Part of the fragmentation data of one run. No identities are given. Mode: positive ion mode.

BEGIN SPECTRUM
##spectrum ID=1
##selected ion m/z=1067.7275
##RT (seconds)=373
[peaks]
m/z 526.3524, Int. 6;
m/z 528.3663, Int. 82;
m/z 529.3690, Int. 28;
m/z 530.3718, Int. 5;
m/z 562.3512, Int. 100;
m/z 563.3539, Int. 37;
m/z 564.3621, Int. 6
END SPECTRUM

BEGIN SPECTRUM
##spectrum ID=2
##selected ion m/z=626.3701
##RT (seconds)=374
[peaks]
m/z 95.0856, Int. 6;
m/z 123.0433, Int. 8;
m/z 135.1172, Int. 7;
m/z 145.1022, Int. 6;
m/z 161.1351, Int. 9;
m/z 202.1713, Int. 5;
m/z 211.1545, Int. 5;
m/z 227.1600, Int. 5;
m/z 243.2102, Int. 6;
m/z 252.0051, Int. 5;
m/z 321.2653, Int. 6;
m/z 337.2581, Int. 5;
m/z 339.2714, Int. 12;
m/z 394.9579, Int. 6;
m/z 397.2977, Int. 5;
m/z 419.2794, Int. 5;
m/z 457.9862, Int. 6;
m/z 478.9938, Int. 7;
m/z 504.3282, Int. 5;
m/z 539.9993, Int. 6;
m/z 541.0106, Int. 19;
m/z 550.3342, Int. 6;
m/z 559.0220, Int. 8;
m/z 585.3207, Int. 6;
m/z 590.3313, Int. 6;
m/z 623.0315, Int. 100;
m/z 623.3419, Int. 8;
m/z 624.0315, Int. 42
END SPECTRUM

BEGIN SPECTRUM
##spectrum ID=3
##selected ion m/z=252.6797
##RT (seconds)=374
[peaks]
m/z 81.0664, Int. 9;
m/z 93.0707, Int. 4;
m/z 95.0824, Int. 4;
m/z 103.0551, Int. 6;
m/z 107.0869, Int. 7;
m/z 108.0519, Int. 4;
m/z 120.0812, Int. 100;
m/z 121.0850, Int. 12;
m/z 131.0512, Int. 6;
m/z 133.1046, Int. 4;
m/z 135.1163, Int. 9;
m/z 145.1031, Int. 4;
m/z 146.1083, Int. 5;
m/z 147.1144, Int. 5;
m/z 149.1325, Int. 5;
m/z 151.1090, Int. 4;
m/z 161.1348, Int. 13;
m/z 162.1400, Int. 3;
m/z 163.1183, Int. 4;
m/z 166.0862, Int. 5;
m/z 173.1329, Int. 5;
m/z 175.1557, Int. 4;
m/z 180.1492, Int. 3;
m/z 187.1487, Int. 5;
m/z 189.1639, Int. 5;
m/z 201.1638, Int. 9;
m/z 203.1421, Int. 3;
m/z 215.1869, Int. 10
END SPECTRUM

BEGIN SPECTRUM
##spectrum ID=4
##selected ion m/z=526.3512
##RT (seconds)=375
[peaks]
m/z 107.0849, Int. 15;
m/z 120.0809, Int. 82;
m/z 121.0840, Int. 31;
m/z 154.0863, Int. 26;
m/z 166.0882, Int. 86;
m/z 167.0916, Int. 32;
m/z 168.0927, Int. 14;
m/z 178.1307, Int. 9;
m/z 201.1651, Int. 14;
m/z 202.1705, Int. 11;
m/z 214.1667, Int. 7;
m/z 216.1815, Int. 8;
m/z 228.1834, Int. 7;
m/z 229.1606, Int. 10;
m/z 248.1288, Int. 10;
m/z 253.1951, Int. 8;
m/z 255.2112, Int. 12;
m/z 322.2629, Int. 14;
m/z 339.2689, Int. 13;
m/z 340.2743, Int. 24;
m/z 394.2766, Int. 12;
m/z 395.2599, Int. 21;
m/z 396.2884, Int. 22;
m/z 397.2797, Int. 10;
m/z 468.3034, Int. 14;
m/z 505.3505, Int. 8;
m/z 510.3549, Int. 34;
m/z 526.3522, Int. 100
END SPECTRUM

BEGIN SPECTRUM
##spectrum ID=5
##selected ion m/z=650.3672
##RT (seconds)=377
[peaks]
m/z 120.0785, Int. 2;
m/z 123.0380, Int. 2;
m/z 132.0987, Int. 3;
m/z 149.0602, Int. 2;
m/z 156.1004, Int. 4;
m/z 172.1137, Int. 2;
m/z 177.1309, Int. 3;
m/z 201.1669, Int. 2;
m/z 202.1691, Int. 2;
m/z 204.1500, Int. 2;
m/z 205.1043, Int. 2;
m/z 230.0786, Int. 3;
m/z 230.1674, Int. 2;
m/z 231.0700, Int. 3;
m/z 276.0867, Int. 19;
m/z 337.0877, Int. 2;
m/z 337.1531, Int. 2;
m/z 339.2950, Int. 3;
m/z 446.2882, Int. 2;
m/z 470.3587, Int. 3;
m/z 504.3596, Int. 2;
m/z 582.3212, Int. 4;
m/z 584.3349, Int. 26;
m/z 584.3923, Int. 2;
m/z 585.3326, Int. 10;
m/z 632.3517, Int. 10;
m/z 633.3515, Int. 5;
m/z 650.3656, Int. 100
END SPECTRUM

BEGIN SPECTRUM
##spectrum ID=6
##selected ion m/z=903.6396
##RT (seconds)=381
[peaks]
m/z 136.0136, Int. 4;
m/z 156.0745, Int. 3;
m/z 201.1669, Int. 3;
m/z 209.1361, Int. 3;
m/z 227.1876, Int. 3;
m/z 255.1770, Int. 4;
m/z 312.1886, Int. 3;
m/z 327.1427, Int. 3;
m/z 373.1966, Int. 4;
m/z 437.1947, Int. 15;
m/z 438.1996, Int. 12;
m/z 469.3574, Int. 4;
m/z 472.3661, Int. 3;
m/z 494.3323, Int. 5;
m/z 496.3462, Int. 5;
m/z 512.3510, Int. 13;
m/z 530.3631, Int. 9;
m/z 589.3753, Int. 5;
m/z 827.6277, Int. 7;
m/z 828.6332, Int. 4;
m/z 845.6332, Int. 4;
m/z 868.6342, Int. 6;
m/z 884.6115, Int. 12;
m/z 885.6126, Int. 11;
m/z 886.6190, Int. 11;
m/z 887.6274, Int. 9;
m/z 901.6174, Int. 4;
m/z 903.6404, Int. 100
END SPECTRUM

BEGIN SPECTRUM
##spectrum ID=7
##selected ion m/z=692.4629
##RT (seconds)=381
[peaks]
m/z 80.9459, Int. 6;
m/z 130.0675, Int. 14;
m/z 159.0929, Int. 100;
m/z 160.0932, Int. 10;
m/z 170.0683, Int. 5;
m/z 187.0881, Int. 14;
m/z 188.0245, Int. 5;
m/z 188.0731, Int. 14;
m/z 321.2662, Int. 6;
m/z 339.2702, Int. 11;
m/z 340.2765, Int. 7;
m/z 396.2939, Int. 5;
m/z 497.3508, Int. 24;
m/z 498.3582, Int. 6;
m/z 515.3644, Int. 30;
m/z 516.3687, Int. 9;
m/z 525.3508, Int. 14;
m/z 526.3526, Int. 13;
m/z 533.3728, Int. 7;
m/z 534.3746, Int. 5;
m/z 543.3613, Int. 16;
m/z 544.3613, Int. 16;
m/z 561.3730, Int. 6;
m/z 643.3063, Int. 9;
m/z 644.3114, Int. 5;
m/z 688.3278, Int. 5;
m/z 689.3521, Int. 23;
m/z 690.3253, Int. 6
END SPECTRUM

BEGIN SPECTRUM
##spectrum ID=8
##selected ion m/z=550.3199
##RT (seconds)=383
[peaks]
m/z 76.0201, Int. 8;
m/z 93.0684, Int. 10;
m/z 95.0839, Int. 9;
m/z 105.0700, Int. 9;
m/z 107.0850, Int. 18;
m/z 125.0952, Int. 8;
m/z 135.1167, Int. 9;
m/z 147.1138, Int. 10;
m/z 148.0429, Int. 60;
m/z 149.0432, Int. 10;
m/z 159.0773, Int. 18;
m/z 159.1191, Int. 14;
m/z 161.1336, Int. 17;
m/z 175.1485, Int. 20;
m/z 177.1324, Int. 18;
m/z 194.0508, Int. 8;
m/z 201.1665, Int. 18;
m/z 211.1503, Int. 19;
m/z 214.1725, Int. 9;
m/z 215.1823, Int. 10;
m/z 227.1817, Int. 8;
m/z 229.1633, Int. 10;
m/z 229.1948, Int. 10;
m/z 257.1887, Int. 8;
m/z 321.2602, Int. 100;
m/z 322.2606, Int. 25;
m/z 339.2694, Int. 55;
m/z 340.2762, Int. 19
END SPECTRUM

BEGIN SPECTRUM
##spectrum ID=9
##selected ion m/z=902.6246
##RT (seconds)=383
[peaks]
m/z 86.0927, Int. 4;
m/z 110.0711, Int. 7;
m/z 159.1160, Int. 14;
m/z 175.0294, Int. 5;
m/z 183.1524, Int. 5;
m/z 237.1125, Int. 4;
m/z 337.2559, Int. 6;
m/z 339.2764, Int. 5;
m/z 494.3327, Int. 9;
m/z 495.3475, Int. 5;
m/z 510.3363, Int. 8;
m/z 512.3455, Int. 18;
m/z 513.3515, Int. 7;
m/z 530.3718, Int. 7;
m/z 590.3079, Int. 8;
m/z 612.2892, Int. 16;
m/z 612.3469, Int. 7;
m/z 613.3006, Int. 12;
m/z 743.0692, Int. 5;
m/z 826.6417, Int. 9;
m/z 827.6571, Int. 5;
m/z 862.6771, Int. 7;
m/z 868.6085, Int. 4;
m/z 884.6062, Int. 20;
m/z 885.6105, Int. 10;
m/z 886.6258, Int. 13;
m/z 887.6452, Int. 8;
m/z 902.6231, Int. 100
END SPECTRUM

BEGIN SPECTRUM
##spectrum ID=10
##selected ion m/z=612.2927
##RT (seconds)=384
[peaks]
m/z 87.9757, Int. 3;
m/z 107.0830, Int. 1;
m/z 122.0648, Int. 1;
m/z 137.0631, Int. 2;
m/z 190.0527, Int. 1;
m/z 191.9728, Int. 4;
m/z 194.0182, Int. 1;
m/z 202.1714, Int. 1;
m/z 204.0238, Int. 1;
m/z 223.0949, Int. 1;
m/z 238.0147, Int. 4;
m/z 271.2286, Int. 1;
m/z 340.2705, Int. 1;
m/z 437.2665, Int. 3;
m/z 438.2749, Int. 2;
m/z 453.2482, Int. 4;
m/z 454.2427, Int. 1;
m/z 461.2630, Int. 1;
m/z 480.3122, Int. 1;
m/z 494.2667, Int. 2;
m/z 522.2741, Int. 2;
m/z 523.2652, Int. 2;
m/z 566.2527, Int. 27;
m/z 567.2540, Int. 9;
m/z 568.2438, Int. 3;
m/z 609.2659, Int. 1;
m/z 609.3416, Int. 2;
m/z 612.2933, Int. 100
END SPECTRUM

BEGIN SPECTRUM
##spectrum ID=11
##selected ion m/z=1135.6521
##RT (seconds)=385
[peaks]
m/z 148.0432, Int. 11;
m/z 176.0388, Int. 11;
m/z 194.0500, Int. 8;
m/z 321.2609, Int. 16;
m/z 322.2646, Int. 3;
m/z 339.2707, Int. 100;
m/z 340.2726, Int. 22;
m/z 341.2773, Int. 3;
m/z 357.2815, Int. 8;
m/z 532.3091, Int. 41;
m/z 533.3134, Int. 12;
m/z 534.3087, Int. 4;
m/z 550.3197, Int. 27;
m/z 551.3224, Int. 8;
m/z 568.3278, Int. 4
END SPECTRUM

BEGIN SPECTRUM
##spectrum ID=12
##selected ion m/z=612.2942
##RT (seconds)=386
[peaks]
m/z 87.9741, Int. 4;
m/z 148.1180, Int. 2;
m/z 151.1145, Int. 1;
m/z 168.1593, Int. 2;
m/z 174.0581, Int. 2;
m/z 191.9668, Int. 5;
m/z 194.0922, Int. 1;
m/z 200.9536, Int. 2;
m/z 209.0839, Int. 1;
m/z 238.0135, Int. 4;
m/z 265.1801, Int. 2;
m/z 294.1776, Int. 2;
m/z 321.1971, Int. 1;
m/z 370.1649, Int. 2;
m/z 417.1238, Int. 1;
m/z 437.2546, Int. 2;
m/z 453.2398, Int. 1;
m/z 454.2625, Int. 3;
m/z 482.1895, Int. 1;
m/z 496.3407, Int. 1;
m/z 522.2556, Int. 3;
m/z 523.2530, Int. 2;
m/z 555.2795, Int. 2;
m/z 566.2537, Int. 34;
m/z 567.2589, Int. 10;
m/z 568.2514, Int. 4;
m/z 609.3257, Int. 2;
m/z 612.2939, Int. 100
END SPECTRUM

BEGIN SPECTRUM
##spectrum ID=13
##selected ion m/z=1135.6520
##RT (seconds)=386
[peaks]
m/z 148.0422, Int. 9;
m/z 176.0378, Int. 10;
m/z 194.0541, Int. 9;
m/z 321.2612, Int. 17;
m/z 322.2618, Int. 4;
m/z 339.2711, Int. 100;
m/z 340.2738, Int. 36;
m/z 341.2786, Int. 6;
m/z 357.2805, Int. 14;
m/z 532.3104, Int. 53;
m/z 533.3110, Int. 15;
m/z 534.3144, Int. 3;
m/z 550.3185, Int. 21;
m/z 551.3220, Int. 9;
m/z 552.3220, Int. 4;
m/z 568.3244, Int. 4;
m/z 612.2995, Int. 4
END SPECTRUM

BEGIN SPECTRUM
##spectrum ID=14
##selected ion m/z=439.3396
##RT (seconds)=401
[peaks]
m/z 81.0680, Int. 27;
m/z 95.0853, Int. 28;
m/z 105.0690, Int. 23;
m/z 107.0851, Int. 22;
m/z 109.1013, Int. 43;
m/z 115.0865, Int. 35;
m/z 121.1012, Int. 27;
m/z 135.1178, Int. 42;
m/z 147.1183, Int. 71;
m/z 149.1330, Int. 58;
m/z 161.1322, Int. 39;
m/z 163.1489, Int. 33;
m/z 175.1156, Int. 24;
m/z 175.1501, Int. 38;
m/z 176.1520, Int. 26;
m/z 177.1306, Int. 41;
m/z 189.1268, Int. 22;
m/z 191.1460, Int. 25;
m/z 201.1666, Int. 100;
m/z 215.1815, Int. 31;
m/z 236.1850, Int. 28;
m/z 243.1858, Int. 35;
m/z 257.1923, Int. 27;
m/z 311.2394, Int. 30;
m/z 321.2610, Int. 33;
m/z 339.2718, Int. 52;
m/z 357.2787, Int. 28;
m/z 405.3194, Int. 29
END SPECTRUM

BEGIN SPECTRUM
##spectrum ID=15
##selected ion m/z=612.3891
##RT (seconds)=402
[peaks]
m/z 120.0811, Int. 31;
m/z 145.1008, Int. 8;
m/z 161.1335, Int. 6;
m/z 163.1139, Int. 14;
m/z 163.1490, Int. 9;
m/z 166.0871, Int. 100;
m/z 167.0896, Int. 7;
m/z 175.1497, Int. 13;
m/z 176.1514, Int. 9;
m/z 185.1374, Int. 14;
m/z 201.1664, Int. 17;
m/z 202.1702, Int. 6;
m/z 211.1469, Int. 6;
m/z 217.1568, Int. 6;
m/z 218.1642, Int. 6;
m/z 227.1794, Int. 6;
m/z 229.1614, Int. 10;
m/z 248.1313, Int. 14;
m/z 316.1958, Int. 6;
m/z 321.2604, Int. 9;
m/z 339.2702, Int. 42;
m/z 340.2737, Int. 15;
m/z 342.2043, Int. 6;
m/z 504.3463, Int. 43;
m/z 505.3559, Int. 21;
m/z 506.3420, Int. 7;
m/z 609.3411, Int. 58;
m/z 610.3444, Int. 26
END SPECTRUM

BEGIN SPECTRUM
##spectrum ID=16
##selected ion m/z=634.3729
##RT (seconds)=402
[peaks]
m/z 188.0703, Int. 21;
m/z 396.2733, Int. 3;
m/z 526.3345, Int. 8;
m/z 527.3397, Int. 4;
m/z 544.3401, Int. 100;
m/z 545.3412, Int. 57;
m/z 634.3698, Int. 8
END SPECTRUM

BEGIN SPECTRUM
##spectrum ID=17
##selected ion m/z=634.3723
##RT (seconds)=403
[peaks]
m/z 137.0571, Int. 5;
m/z 158.9724, Int. 6;
m/z 164.8987, Int. 6;
m/z 168.1231, Int. 5;
m/z 183.1465, Int. 5;
m/z 186.1061, Int. 6;
m/z 188.0698, Int. 16;
m/z 190.0612, Int. 5;
m/z 201.1036, Int. 6;
m/z 207.0585, Int. 5;
m/z 216.0302, Int. 5;
m/z 244.1364, Int. 19;
m/z 357.2861, Int. 5;
m/z 378.2681, Int. 6;
m/z 379.2670, Int. 8;
m/z 521.3526, Int. 5;
m/z 528.3607, Int. 5;
m/z 544.3417, Int. 100;
m/z 545.3430, Int. 55;
m/z 546.3500, Int. 13;
m/z 550.9503, Int. 5;
m/z 554.2731, Int. 5;
m/z 573.2961, Int. 7;
m/z 595.1738, Int. 5;
m/z 599.4211, Int. 6;
m/z 632.3200, Int. 13;
m/z 632.4042, Int. 6;
m/z 634.3646, Int. 12
END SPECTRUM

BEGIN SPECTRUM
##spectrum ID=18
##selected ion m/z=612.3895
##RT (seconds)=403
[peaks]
m/z 90.9751, Int. 10;
m/z 103.0508, Int. 7;
m/z 120.0794, Int. 53;
m/z 121.0902, Int. 7;
m/z 131.0896, Int. 7;
m/z 147.1114, Int. 15;
m/z 159.1178, Int. 11;
m/z 161.1381, Int. 9;
m/z 166.0870, Int. 79;
m/z 176.1534, Int. 8;
m/z 189.1680, Int. 10;
m/z 199.1529, Int. 9;
m/z 201.1648, Int. 11;
m/z 214.9348, Int. 7;
m/z 217.1640, Int. 11;
m/z 237.1153, Int. 11;
m/z 248.1298, Int. 13;
m/z 270.8605, Int. 7;
m/z 321.2619, Int. 27;
m/z 322.2649, Int. 8;
m/z 339.2762, Int. 40;
m/z 340.1953, Int. 10;
m/z 412.3218, Int. 10;
m/z 437.2729, Int. 8;
m/z 504.3530, Int. 37;
m/z 505.3464, Int. 12;
m/z 609.3418, Int. 100;
m/z 610.3436, Int. 43
END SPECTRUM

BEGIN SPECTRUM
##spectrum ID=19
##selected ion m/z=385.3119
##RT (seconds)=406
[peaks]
m/z 81.0679, Int. 65;
m/z 91.0529, Int. 40;
m/z 93.0691, Int. 33;
m/z 95.0841, Int. 71;
m/z 101.0580, Int. 45;
m/z 105.0699, Int. 24;
m/z 107.0853, Int. 66;
m/z 109.1007, Int. 67;
m/z 119.0858, Int. 52;
m/z 121.1016, Int. 74;
m/z 131.0869, Int. 27;
m/z 133.1011, Int. 100;
m/z 135.1176, Int. 90;
m/z 145.1015, Int. 30;
m/z 147.1176, Int. 91;
m/z 149.1320, Int. 43;
m/z 159.1197, Int. 25;
m/z 161.1332, Int. 75;
m/z 163.1134, Int. 33;
m/z 163.1483, Int. 36;
m/z 173.1358, Int. 36;
m/z 175.1504, Int. 59;
m/z 177.1295, Int. 25;
m/z 187.1494, Int. 25;
m/z 189.1663, Int. 36;
m/z 201.1662, Int. 98;
m/z 215.1824, Int. 68;
m/z 385.3065, Int. 54
END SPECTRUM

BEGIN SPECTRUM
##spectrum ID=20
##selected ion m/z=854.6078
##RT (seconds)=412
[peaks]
m/z 106.0497, Int. 5;
m/z 122.0249, Int. 3;
m/z 175.1493, Int. 4;
m/z 201.1653, Int. 5;
m/z 215.1834, Int. 4;
m/z 321.2600, Int. 24;
m/z 322.2663, Int. 5;
m/z 339.2695, Int. 100;
m/z 340.2752, Int. 31;
m/z 341.2767, Int. 4;
m/z 357.2800, Int. 6;
m/z 426.3030, Int. 34;
m/z 427.3040, Int. 10;
m/z 442.2809, Int. 6;
m/z 444.3122, Int. 88;
m/z 445.3174, Int. 24;
m/z 446.2755, Int. 4;
m/z 460.2902, Int. 34;
m/z 461.2943, Int. 17;
m/z 462.3211, Int. 9;
m/z 478.2960, Int. 5;
m/z 782.5718, Int. 18;
m/z 783.5729, Int. 9;
m/z 798.5439, Int. 5;
m/z 800.5707, Int. 13;
m/z 801.5942, Int. 6;
m/z 816.5577, Int. 5;
m/z 818.5909, Int. 9
END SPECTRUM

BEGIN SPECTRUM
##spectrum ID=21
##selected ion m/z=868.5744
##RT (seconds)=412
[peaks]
m/z 76.0187, Int. 8;
m/z 120.0644, Int. 6;
m/z 122.0270, Int. 6;
m/z 161.1331, Int. 6;
m/z 201.1665, Int. 6;
m/z 215.1823, Int. 5;
m/z 229.1617, Int. 8;
m/z 257.1897, Int. 7;
m/z 321.2579, Int. 25;
m/z 322.2638, Int. 5;
m/z 337.2565, Int. 12;
m/z 339.2714, Int. 100;
m/z 340.2722, Int. 39;
m/z 442.2832, Int. 16;
m/z 443.2856, Int. 6;
m/z 458.3301, Int. 12;
m/z 460.2898, Int. 72;
m/z 461.2929, Int. 24;
m/z 462.2861, Int. 6;
m/z 476.2851, Int. 15;
m/z 477.2824, Int. 8;
m/z 478.3025, Int. 10;
m/z 494.2973, Int. 10;
m/z 798.5381, Int. 10;
m/z 799.5482, Int. 7;
m/z 816.5511, Int. 11;
m/z 817.5583, Int. 9;
m/z 833.5642, Int. 6
END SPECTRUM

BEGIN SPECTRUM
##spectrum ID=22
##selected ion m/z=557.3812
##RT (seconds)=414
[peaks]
m/z 80.9473, Int. 2;
m/z 93.0695, Int. 3;
m/z 123.0422, Int. 2;
m/z 135.0397, Int. 2;
m/z 135.1169, Int. 2;
m/z 181.0831, Int. 2;
m/z 185.1030, Int. 2;
m/z 198.1279, Int. 3;
m/z 201.1644, Int. 2;
m/z 205.0951, Int. 2;
m/z 207.0695, Int. 3;
m/z 207.0950, Int. 2;
m/z 210.0834, Int. 2;
m/z 221.1238, Int. 2;
m/z 265.2562, Int. 2;
m/z 279.1305, Int. 2;
m/z 284.8057, Int. 2;
m/z 311.2996, Int. 3;
m/z 344.1905, Int. 2;
m/z 357.1478, Int. 2;
m/z 373.1397, Int. 2;
m/z 377.2022, Int. 2;
m/z 447.3781, Int. 2;
m/z 448.3563, Int. 2;
m/z 504.4156, Int. 2;
m/z 554.2714, Int. 4;
m/z 555.2690, Int. 2;
m/z 557.3805, Int. 100
END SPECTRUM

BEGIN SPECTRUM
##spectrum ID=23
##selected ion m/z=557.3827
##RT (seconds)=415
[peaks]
m/z 95.0835, Int. 4;
m/z 109.1026, Int. 4;
m/z 112.1143, Int. 3;
m/z 123.0422, Int. 7;
m/z 134.1052, Int. 3;
m/z 137.0598, Int. 6;
m/z 141.0902, Int. 4;
m/z 153.1308, Int. 4;
m/z 159.0778, Int. 4;
m/z 165.0174, Int. 3;
m/z 182.0788, Int. 6;
m/z 197.0808, Int. 6;
m/z 227.1089, Int. 4;
m/z 263.1748, Int. 8;
m/z 283.2620, Int. 5;
m/z 299.0792, Int. 4;
m/z 303.1493, Int. 4;
m/z 310.8453, Int. 4;
m/z 311.2990, Int. 6;
m/z 326.0196, Int. 3;
m/z 348.2818, Int. 4;
m/z 349.1945, Int. 3;
m/z 360.2020, Int. 4;
m/z 378.1989, Int. 3;
m/z 390.2898, Int. 3;
m/z 440.3062, Int. 4;
m/z 554.2724, Int. 4;
m/z 557.3843, Int. 100
END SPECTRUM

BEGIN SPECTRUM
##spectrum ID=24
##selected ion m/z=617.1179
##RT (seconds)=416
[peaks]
m/z 80.9452, Int. 10;
m/z 168.9716, Int. 11;
m/z 182.9682, Int. 12;
m/z 232.0590, Int. 10;
m/z 232.9221, Int. 14;
m/z 269.9376, Int. 8;
m/z 274.9286, Int. 11;
m/z 284.8101, Int. 10;
m/z 288.9468, Int. 11;
m/z 292.9399, Int. 10;
m/z 300.0675, Int. 11;
m/z 301.0692, Int. 9;
m/z 353.9579, Int. 15;
m/z 393.9668, Int. 8;
m/z 393.9937, Int. 14;
m/z 415.9734, Int. 22;
m/z 416.9584, Int. 14;
m/z 455.9959, Int. 14;
m/z 475.9989, Int. 18;
m/z 477.9897, Int. 31;
m/z 481.2595, Int. 9;
m/z 540.0086, Int. 100;
m/z 557.3826, Int. 20;
m/z 558.0110, Int. 51;
m/z 558.3884, Int. 10;
m/z 614.3404, Int. 11;
m/z 615.5269, Int. 13;
m/z 617.1158, Int. 66
END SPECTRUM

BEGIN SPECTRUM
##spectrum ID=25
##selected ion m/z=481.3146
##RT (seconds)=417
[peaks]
m/z 81.0689, Int. 13;
m/z 93.0657, Int. 10;
m/z 105.0710, Int. 14;
m/z 107.0848, Int. 9;
m/z 175.1471, Int. 8;
m/z 189.1763, Int. 12;
m/z 203.0706, Int. 8;
m/z 212.1052, Int. 10;
m/z 223.0956, Int. 9;
m/z 227.1817, Int. 9;
m/z 238.1194, Int. 10;
m/z 240.2373, Int. 9;
m/z 250.1767, Int. 11;
m/z 253.2513, Int. 12;
m/z 271.0714, Int. 11;
m/z 276.2005, Int. 10;
m/z 281.2526, Int. 12;
m/z 321.2357, Int. 25;
m/z 365.2728, Int. 10;
m/z 368.7483, Int. 13;
m/z 419.2789, Int. 30;
m/z 420.2780, Int. 11;
m/z 421.2951, Int. 93;
m/z 422.2963, Int. 39;
m/z 455.2384, Int. 10;
m/z 478.4412, Int. 11;
m/z 479.2965, Int. 32;
m/z 481.3214, Int. 100
END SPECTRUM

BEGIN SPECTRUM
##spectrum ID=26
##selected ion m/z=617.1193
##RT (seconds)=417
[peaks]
m/z 123.0400, Int. 10;
m/z 197.0773, Int. 9;
m/z 229.9199, Int. 8;
m/z 251.1283, Int. 15;
m/z 281.0647, Int. 8;
m/z 291.2720, Int. 8;
m/z 291.9431, Int. 21;
m/z 307.1342, Int. 8;
m/z 319.2623, Int. 8;
m/z 329.9579, Int. 7;
m/z 331.9597, Int. 18;
m/z 351.9594, Int. 8;
m/z 369.2744, Int. 8;
m/z 375.9583, Int. 7;
m/z 393.9753, Int. 18;
m/z 413.9858, Int. 15;
m/z 415.9713, Int. 12;
m/z 416.9371, Int. 8;
m/z 455.9918, Int. 14;
m/z 473.3785, Int. 9;
m/z 475.9989, Int. 35;
m/z 477.9857, Int. 34;
m/z 528.4177, Int. 8;
m/z 540.0080, Int. 100;
m/z 558.0182, Int. 23;
m/z 614.3392, Int. 8;
m/z 615.4649, Int. 10;
m/z 617.1194, Int. 98
END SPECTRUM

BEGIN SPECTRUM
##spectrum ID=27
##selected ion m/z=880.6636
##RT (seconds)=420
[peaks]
m/z 132.1028, Int. 12;
m/z 133.0606, Int. 13;
m/z 163.1494, Int. 4;
m/z 175.1497, Int. 5;
m/z 201.1643, Int. 10;
m/z 215.1789, Int. 6;
m/z 321.2639, Int. 7;
m/z 339.2699, Int. 41;
m/z 340.2746, Int. 8;
m/z 357.2813, Int. 4;
m/z 454.2917, Int. 8;
m/z 458.3274, Int. 3;
m/z 470.3658, Int. 84;
m/z 471.3233, Int. 100;
m/z 471.3653, Int. 28;
m/z 472.3242, Int. 23;
m/z 473.3261, Int. 6;
m/z 484.2989, Int. 3;
m/z 488.3712, Int. 15;
m/z 489.3339, Int. 8;
m/z 489.3678, Int. 9;
m/z 490.3429, Int. 4;
m/z 827.5933, Int. 9;
m/z 828.5838, Int. 5;
m/z 845.6329, Int. 13;
m/z 846.6030, Int. 6;
m/z 863.6310, Int. 5;
m/z 877.5870, Int. 6
END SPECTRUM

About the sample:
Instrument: maXis
Run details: method: maXis Q-ToF LC-MS/MS; material: synthetic conjugated bile acid mixture (bile acids CA, CDCA, DCA, HDCA, UDCA, muricholic acids with amino acids); run type: standard
Project: Synthetic Conjugated Bile Acid Mixtures qtof
